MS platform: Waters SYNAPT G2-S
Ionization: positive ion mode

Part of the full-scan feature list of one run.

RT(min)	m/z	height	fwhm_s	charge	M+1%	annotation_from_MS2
20.71	513.365	5.1e2	5	-	-
20.71	612.548	8.3e2	4	1	43
20.75	611.340	3.1e3	96	-	-
20.77	250.084	5.2e2	4	1	24
20.79	232.073	7.0e2	4	-	-
20.82	309.238	1.5e3	5	-	-
20.84	133.063	5.2e2	6	-	-
20.84	595.305	5.0e2	3	-	-
20.84	307.222	4.8e2	3	-	-
20.85	405.275	4.9e2	4	-	-
20.85	368.420	2.8e3	6	1	31
20.87	595.310	8.9e2	1	-	-
20.91	405.277	5.8e2	5	-	-
20.92	133.929	4.8e2	1	-	-
20.99	270.276	7.8e3	5	1	16
21.00	445.382	7.0e2	9	-	-
21.00	549.406	5.4e2	2	-	-
21.02	139.986	5.9e2	10	-	-
21.06	282.276	6.6e2	7	-	-
21.06	612.347	1.1e3	4	-	-
21.07	633.323	5.2e2	2	-	-
21.09	401.357	4.9e2	6	-	-
21.09	654.320	4.8e2	2	-	-
21.10	637.297	1.6e3	3	1	50
21.10	337.231	7.6e2	4	-	-
21.10	315.248	5.2e2	3	1	30
21.10	241.177	6.8e2	5	-	-
21.11	513.364	6.4e2	4	-	-
21.12	313.215	1.2e3	5	-	-
21.13	482.197	5.7e2	3	1	34
21.13	295.205	6.5e2	4	-	-
21.15	575.092	4.8e2	1	1	23
21.16	279.091	7.6e2	3	-	-
21.17	480.199	2.4e3	8	1	28
21.17	513.363	6.0e2	5	-	-
21.18	565.381	5.2e2	1	1	43
21.18	549.403	5.1e2	1	-	-
21.19	269.099	6.1e2	2	-	-
21.20	336.286	2.9e3	4	1	28
21.20	633.323	4.9e2	2	-	-
21.21	565.375	5.4e2	2	-	-
21.23	612.348	5.4e2	3	-	-
21.24	98.961	6.2e2	19	-	-
21.25	545.455	8.4e2	3	-	-
21.29	457.325	7.7e2	3	-	-
21.33	703.268	5.7e2	3	1	42
21.33	720.291	2.2e3	4	1	36
21.33	282.276	2.0e3	4	-	-
21.33	350.301	6.1e2	3	-	-
21.35	325.208	5.0e2	4	-	-
21.35	664.507	5.0e2	3	-	-
21.36	544.450	7.7e3	6	1	32
21.36	383.311	1.8e3	6	-	-
21.36	551.284	1.0e3	13	-	-
21.36	566.383	7.1e2	4	-	-
21.37	356.283	9.1e2	5	-	-
21.37	565.378	1.6e3	5	-	-
21.37	337.163	1.2e3	3	-	-
21.37	339.160	5.3e2	5	-	-
21.38	355.280	3.4e3	6	-	-
21.38	575.094	5.4e2	2	-	-
21.38	638.559	5.1e2	3	-	-
21.38	384.314	4.8e2	4	-	-
21.40	549.405	2.2e3	6	1	39
21.42	645.325	4.7e2	7	-	-
21.44	612.349	7.0e2	1	-	-
21.45	548.418	1.2e3	13	-	-
21.48	98.961	5.2e2	17	-	-
21.53	270.275	7.0e2	4	-	-
21.53	384.314	5.1e2	4	-	-
21.54	539.905	6.3e2	3	-	-
21.54	716.541	5.5e2	2	-	-
21.55	551.283	8.1e2	9	1	49
21.55	548.918	7.1e2	6	-	-
21.55	548.923	5.3e2	4	-	-
21.55	139.987	4.9e2	4	-	-
21.55	550.410	4.7e2	3	-	-
21.58	896.451	1.1e3	2	1	41
21.59	356.283	5.5e2	1	-	-
21.60	333.329	4.9e2	1	-	-
21.61	384.317	5.0e2	1	-	-
21.61	672.512	7.9e2	2	-	-
21.62	550.408	6.2e2	5	1	41
21.62	672.522	5.0e2	5	-	-
21.62	539.902	4.7e2	3	-	-
21.63	566.382	6.1e2	7	-	-
21.63	612.348	6.1e2	4	-	-
21.64	411.260	5.3e2	6	-	-
21.65	355.280	2.7e3	8	1	28
21.65	546.457	4.8e2	6	-	-
21.66	550.625	5.0e2	4	-	-
21.68	575.093	4.8e2	6	1	29
21.69	98.961	5.3e2	13	-	-
21.69	628.489	1.1e3	2	-	-
21.70	551.285	6.8e2	5	-	-
21.70	628.495	5.6e2	1	-	-
21.71	390.331	7.4e2	6	-	-
21.72	548.419	7.8e2	4	-	-
21.72	584.465	7.7e2	5	-	-
21.72	355.295	2.9e3	6	1	39
21.75	308.291	1.2e5	4	1	17
21.75	395.287	2.9e3	6	-	-
21.75	330.272	1.7e3	4	-	-
21.75	396.292	1.3e3	5	-	-
21.75	615.577	7.4e2	3	1	48
21.76	373.305	8.2e2	7	-	-
21.76	411.260	1.5e3	5	1	26
21.76	463.348	6.5e2	10	-	-
21.76	337.284	6.3e2	4	-	-
21.77	270.276	8.2e2	6	-	-
21.77	423.357	7.4e2	6	1	44
21.78	585.471	4.9e2	1	-	-
21.79	540.440	9.2e2	4	1	51
21.79	396.294	4.9e2	2	-	-
21.80	458.393	1.0e3	5	1	34
21.80	575.094	5.0e2	2	-	-
21.82	688.488	1.2e3	5	1	30
21.82	566.382	9.7e2	12	-	-
21.82	479.322	6.2e2	8	1	34
21.82	548.421	5.3e2	4	-	-
21.84	595.306	5.4e2	1	-	-
21.84	549.405	3.1e3	13	-	-
21.84	209.152	6.4e2	2	-	-
21.85	516.418	6.9e2	4	-	-
21.85	496.414	1.1e3	5	-	-
21.85	427.276	8.1e2	3	-	-
21.86	173.131	6.9e2	4	1	21
21.86	693.446	6.5e2	7	-	-
21.87	383.311	2.4e3	12	1	25
21.87	542.558	2.1e3	4	1	43
21.87	546.455	8.1e2	6	-	-
21.87	306.276	6.0e2	5	-	-
21.87	621.325	6.2e2	5	-	-
21.87	688.497	6.3e2	3	1	28
21.87	327.251	5.0e2	2	-	-
21.88	682.569	6.2e2	1	-	-
21.88	435.362	9.6e2	5	1	30
21.88	665.511	5.0e2	3	-	-
21.89	452.388	8.0e2	4	-	-
21.89	912.326	5.6e2	3	1	56
21.90	384.314	7.2e2	8	-	-
21.90	912.334	6.4e2	1	-	-
21.90	565.379	2.6e3	11	-	-
21.90	441.316	1.0e3	3	-	-
21.90	270.276	8.4e2	7	1	30
21.91	664.508	7.8e2	8	-	-
21.91	391.336	1.9e3	4	1	22
21.92	544.450	9.6e3	13	1	35
21.92	468.380	4.9e2	3	-	-
21.92	355.280	4.9e3	13	-	-
21.92	347.313	6.8e2	2	-	-
21.92	327.248	6.1e2	9	-	-
21.93	470.212	1.2e3	4	1	36
21.93	682.572	1.0e3	3	-	-
21.93	1179.512	5.3e2	1	-	-
21.93	550.409	1.2e3	7	-	-
21.93	356.283	1.1e3	9	-	-
21.94	332.327	1.5e3	70	-	-
21.94	171.148	5.3e2	3	-	-
21.94	550.620	7.4e2	9	-	-
21.95	681.568	2.4e3	7	-	-
21.95	347.311	8.9e2	7	-	-
21.95	151.095	5.6e2	5	-	-
21.95	567.378	4.8e2	1	-	-
21.95	626.564	5.0e2	5	-	-
21.96	621.320	6.0e2	5	-	-
21.96	664.513	4.8e2	3	-	-
21.96	269.096	1.4e3	5	-	-
22.02	308.291	2.0e4	5	1	19
22.03	279.090	8.1e2	4	-	-
22.04	682.567	5.7e2	7	-	-
22.06	371.098	5.0e2	2	-	-
22.06	355.066	4.8e2	4	1	39
22.07	136.061	4.9e2	1	-	-
22.08	355.063	5.5e2	3	-	-
22.12	328.316	6.8e2	5	-	-
22.13	556.434	5.5e2	3	1	27
22.17	707.582	1.1e3	7	1	38
22.17	722.540	6.1e2	9	-	-
22.19	129.054	1.6e3	8	-	-
22.19	371.311	1.4e3	7	-	-
22.22	413.261	1.1e4	7	1	27
22.22	429.234	9.1e3	7	1	30
22.22	393.292	6.6e3	8	1	27
22.22	149.022	4.5e3	7	1	11
22.22	803.530	3.9e3	6	1	53
22.22	391.279	2.6e3	7	1	30
22.22	279.155	1.7e3	8	1	19
22.22	784.565	1.3e3	6	1	28
22.22	147.064	1.2e3	6	-	-
22.22	367.223	7.4e2	5	-	-
22.22	612.345	5.7e2	5	-	-
22.24	409.266	3.0e3	6	1	25
22.25	783.563	2.6e3	6	-	-
22.25	167.032	1.8e3	6	-	-
22.25	259.187	1.3e3	8	-	-
22.25	241.177	8.1e2	10	-	-
22.25	71.085	8.0e2	7	-	-
22.25	415.267	5.6e2	8	-	-
22.25	805.543	5.0e2	1	-	-
22.25	372.312	4.9e2	5	-	-
22.25	575.094	5.8e2	3	1	35
22.26	805.535	6.6e2	6	-	-
22.26	514.526	6.4e2	5	1	45
22.27	578.651	5.8e2	2	-	-
22.27	121.027	4.7e2	8	-	-
22.28	253.213	9.8e2	4	-	-
22.28	349.266	5.9e2	2	1	30
22.30	652.561	1.4e3	14	-	-
22.30	538.348	4.8e2	3	-	-
22.33	651.557	2.8e3	15	-	-
22.34	409.267	5.6e2	5	-	-
22.34	550.621	8.7e2	13	-	-
22.34	506.376	6.8e2	11	1	29
22.37	199.167	1.1e3	2	1	23
22.37	703.498	5.9e2	7	-	-
22.40	415.275	6.0e2	2	1	30
22.40	904.676	4.9e2	9	-	-
22.41	249.064	3.2e3	6	1	17
22.41	511.269	7.2e2	1	-	-
22.41	305.126	6.4e2	4	-	-
22.42	473.311	1.5e4	6	1	32
22.42	417.250	2.2e3	6	1	31
22.42	495.292	1.1e3	6	1	40
22.42	518.367	5.1e2	4	-	-
22.43	361.188	1.6e3	6	1	33
22.43	495.296	9.2e2	5	-	-
22.43	511.265	6.5e2	5	-	-
22.46	677.571	1.1e3	7	1	39
22.48	681.987	4.8e2	7	-	-
22.48	633.320	5.3e2	7	-	-
22.49	577.299	2.0e3	17	-	-
22.49	665.510	4.8e2	2	-	-
22.50	495.563	1.8e3	7	-	-
22.50	681.484	9.0e2	4	1	31
22.50	279.090	6.2e2	6	-	-
22.51	575.096	5.5e2	2	-	-
22.51	357.286	5.0e2	2	-	-
22.51	550.628	4.9e2	3	-	-
22.52	494.559	4.5e3	7	-	-
22.52	539.354	6.3e2	3	1	52
22.53	578.304	6.5e2	9	-	-
22.53	599.280	7.0e2	8	-	-
22.53	1019.757	6.2e2	9	1	65
22.56	327.249	5.6e3	9	1	20
22.56	664.510	6.0e2	1	-	-
22.56	333.330	5.0e2	1	-	-
22.56	537.348	1.2e4	13	1	28
22.56	521.374	9.3e3	13	1	32
22.56	565.376	1.5e3	5	-	-
22.56	659.469	9.0e2	2	2	73
22.56	431.172	8.3e2	6	1	32
22.56	383.311	7.7e2	2	-	-
22.56	664.505	6.9e2	2	1	35
22.56	516.419	2.3e4	9	1	30	C29H54O6 [M+NH4]+
22.56	355.280	1.4e4	8	1	20
22.56	338.338	3.4e3	8	1	27
22.56	599.283	7.0e2	5	1	37
22.57	431.177	6.2e2	3	-	-
22.60	523.381	6.5e2	6	-	-
22.60	478.183	1.0e3	8	1	43
22.62	311.200	7.7e2	6	1	24
22.62	539.350	1.4e3	9	1	29
22.62	523.380	6.1e2	3	-	-
22.62	578.299	5.7e2	8	-	-
22.64	328.257	5.0e2	3	-	-
22.64	383.217	1.3e3	3	1	19
22.65	637.962	6.1e2	1	2	51
22.65	399.192	8.2e2	4	-	-
22.65	466.529	9.7e2	5	1	36
22.66	578.442	7.7e2	1	-	-
22.69	577.940	9.6e2	7	-	-
22.69	627.317	8.2e2	3	-	-
22.69	341.090	5.0e2	2	-	-
22.70	312.322	2.9e4	8	1	20
22.70	577.438	1.7e3	9	-	-
22.70	637.459	9.4e2	5	2	66
22.70	568.926	4.8e2	4	-	-
22.71	621.326	7.1e2	10	1	37
22.73	612.345	7.0e2	8	1	30
22.73	627.312	6.5e2	5	-	-
22.80	544.450	6.6e2	3	-	-
22.81	611.340	1.9e3	16	-	-
22.81	627.314	1.1e3	8	1	41
22.81	413.261	6.3e2	3	-	-
22.82	615.447	9.3e2	4	2	58
22.84	124.086	7.0e2	1	-	-
22.85	135.925	5.5e2	5	-	-
22.85	339.178	9.1e2	4	-	-
22.86	133.929	6.5e2	8	-	-
22.87	284.291	8.8e2	5	-	-
22.87	99.968	5.2e2	6	-	-
22.87	100.956	9.5e2	7	-	-
22.88	98.961	2.7e3	7	-	-
22.88	139.987	1.8e3	8	1	16
22.88	143.958	5.0e2	6	-	-
22.89	250.860	5.0e2	5	-	-
22.89	321.207	1.8e3	5	1	25
22.94	232.888	1.5e3	6	-	-
22.94	214.915	1.0e4	5	1	4
22.94	84.959	5.7e3	6	-	-
22.94	204.886	1.5e3	5	-	-
22.94	188.916	7.8e2	5	-	-
22.94	234.883	6.4e2	5	-	-
22.94	218.908	5.4e2	5	-	-
22.94	362.843	5.0e2	4	-	-
22.94	344.871	1.5e3	5	-	-
22.94	474.826	6.3e2	2	-	-
22.95	125.985	2.5e3	6	1	6
22.95	115.956	6.3e2	4	-	-
22.95	206.883	5.5e2	1	-	-
22.95	97.991	5.3e2	3	-	-
22.95	334.843	4.8e2	2	-	-
22.95	186.921	5.0e2	5	-	-
22.95	318.872	6.7e2	5	-	-
22.95	649.288	4.9e2	7	1	42
22.96	451.162	6.8e2	5	1	35
22.96	611.344	7.6e2	6	-	-
22.97	516.416	5.7e2	3	-	-
22.98	612.343	5.0e2	4	-	-
22.99	516.424	4.8e2	1	-	-
23.05	279.092	5.0e2	1	-	-
23.11	141.983	4.8e2	1	-	-
23.16	98.961	7.2e2	8	-	-
23.18	593.330	2.6e3	17	-	-
23.21	341.089	4.8e2	3	-	-
23.22	594.333	9.5e2	13	-	-
23.26	437.470	8.7e2	1	-	-
23.28	279.090	5.6e2	2	-	-
23.43	411.016	4.9e2	1	-	-
23.43	437.474	6.3e2	1	-	-
23.43	126.970	5.5e2	3	-	-
23.53	593.334	5.5e2	1	-	-
23.64	126.970	8.3e2	22	-	-
23.66	126.971	6.8e2	1	-	-
23.67	137.986	1.8e3	19	-	-
23.67	141.957	7.7e2	14	-	-
23.69	437.470	9.9e2	13	2	27
23.69	96.960	3.7e3	35	-	-
23.69	262.854	7.2e2	14	-	-
23.69	131.929	6.8e2	36	-	-
23.70	97.968	1.1e3	34	-	-
23.70	303.880	4.7e2	6	-	-
23.71	104.008	5.0e2	4	-	-
23.72	98.961	6.5e2	7	-	-
23.72	218.865	5.8e2	3	-	-
23.75	72.937	4.8e2	4	-	-
23.78	293.852	4.9e2	3	-	-
23.79	113.963	1.8e3	23	1	13
23.85	72.937	4.9e2	1	-	-
23.86	104.008	5.1e2	1	-	-
23.89	141.957	6.6e2	12	-	-
23.94	437.471	4.9e2	1	-	-
24.29	141.957	5.3e2	2	-	-
24.41	141.957	6.3e2	3	-	-
24.49	158.960	5.4e2	7	-	-
24.73	279.090	4.7e2	1	-	-
24.86	141.957	4.8e2	6	-	-
24.92	113.963	6.3e2	4	-	-
